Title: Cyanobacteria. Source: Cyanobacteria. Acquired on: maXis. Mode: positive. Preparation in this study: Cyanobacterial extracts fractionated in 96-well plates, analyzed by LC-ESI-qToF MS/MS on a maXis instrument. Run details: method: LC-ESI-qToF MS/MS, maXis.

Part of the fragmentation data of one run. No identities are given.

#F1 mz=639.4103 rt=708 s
strong (>30%): 639.4103
medium (5-30%): 117.1147 141.0888 158.9627 170.0879 207.0969 227.9554 256.9585 259.1966 265.9513 287.1474 311.3076 362.9245 401.9402 431.9403 437.2303 469.9268 473.1914 487.2346 493.5459 504.8136 557.2634 569.3231 570.3036 591.3500 600.6058 637.3378 637.3766

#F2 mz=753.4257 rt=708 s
strong (>30%): 685.4385 686.4393
medium (5-30%): 94.0648 158.9659 226.9539 305.0119 420.2565 430.9195 431.2888 447.9097 481.8242 499.6576 511.8225 518.6849 561.3466 585.8599 650.9451 652.1694 683.4365 684.4469 688.4398 710.3934 720.0931 722.3058 732.7620 733.2427 751.3097 753.4304

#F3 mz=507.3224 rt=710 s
strong (>30%): 437.2347 504.5084 507.3248
medium (5-30%): 156.0790 199.0901 200.9507 238.2525 240.2737 256.2663 284.2951 301.1655 305.2375 396.1699 422.2309 425.1682 438.2400 441.2993 459.2401 463.2643 464.5172 469.3374 479.2845 504.2766 504.3123 504.8370 505.2618 505.3110 505.4303

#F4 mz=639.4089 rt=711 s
strong (>30%): 639.4108
medium (5-30%): 97.1111 165.0513 226.9514 271.0764 296.3157 297.0733 362.9260 396.2022 483.3547 510.2795 572.8589 575.2766 605.3661 636.5518 637.4069 637.6089
weak (<5%): 185.0802 265.9590 301.0037 302.2169 311.3012 504.9524 511.5751 522.5632 565.4425 573.3593 635.7437

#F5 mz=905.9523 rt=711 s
strong (>30%): 226.9518 362.9303 430.9147 770.8461 903.5667
medium (5-30%): 214.1560 245.1008 245.1247 246.0990 265.9666 323.1969 378.9167 467.2919 498.9038 510.0008 520.2476 546.2564 620.4055 651.4227 702.8518 702.8918 734.8283 741.8799 771.4460 797.7731 856.5766 868.8350 901.9977

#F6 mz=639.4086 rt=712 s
strong (>30%): 639.4097
medium (5-30%): 159.9692 186.0938 226.9501 256.2693 311.2999 315.1852 334.9328 361.2890 362.9251 367.1535 368.9825 397.6564 433.9248 437.1508 445.9596 465.2322 495.3904 533.8507 569.3088 570.3196 571.3057 574.5499 596.4366 622.6099 635.6087 636.6428 637.4043

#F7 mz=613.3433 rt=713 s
strong (>30%): 613.3426
medium (5-30%): 108.0804 135.0098 210.9290 221.0783 226.9485 281.0620 282.3073 300.9788 310.2699 331.1735 355.0741 357.0683 475.1320 498.7494 508.2930 521.5706 525.2416 527.0026 529.3125 571.4865 582.8950 605.9034 609.7061 610.4016 611.2059 611.3320 611.6539

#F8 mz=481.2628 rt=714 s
strong (>30%): 481.2600
medium (5-30%): 136.1142 158.9588 226.2483 254.2405 311.2225 362.0724 385.2333 389.7072 411.7370 413.2686 441.2972 462.4373 478.7829 479.2509 479.2987 479.4031
weak (<5%): 189.0840 256.2650 256.9642 257.0918 418.6921 442.2932 443.3113 478.1624 478.3057 478.5151

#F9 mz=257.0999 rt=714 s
strong (>30%): 257.1005
medium (5-30%): 120.9874 170.1238 172.0815 174.1135 182.1590 211.1198 239.1347 255.0631 255.1235 255.1549

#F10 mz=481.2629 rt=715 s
strong (>30%): 481.2621
medium (5-30%): 156.9850 158.9586 211.1166 226.9611 254.2815 276.9493 277.1646 311.1976 314.1468 337.1615 344.2921 375.2205 395.1397 411.2440 413.0704 441.2877 442.3062 478.2159 478.2838 478.5102 478.7737 479.2355
weak (<5%): 207.9907 275.1538 479.2889 479.4029

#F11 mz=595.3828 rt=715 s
strong (>30%): 595.3792
medium (5-30%): 90.9759 120.9926 158.9667 165.0123 197.9707 226.9528 253.8754 268.3108 283.0001 303.1437 320.8705 325.0609 359.9732 362.9237 395.4404 461.0469 492.5366 525.2914 527.3994 528.8722 538.6107 543.5319 548.2639 549.3940 550.5842 591.6093 593.2854

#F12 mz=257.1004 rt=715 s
strong (>30%): 257.0991
medium (5-30%): 141.1143 173.1063 187.1266 197.1064 216.0203 239.1590 255.1963
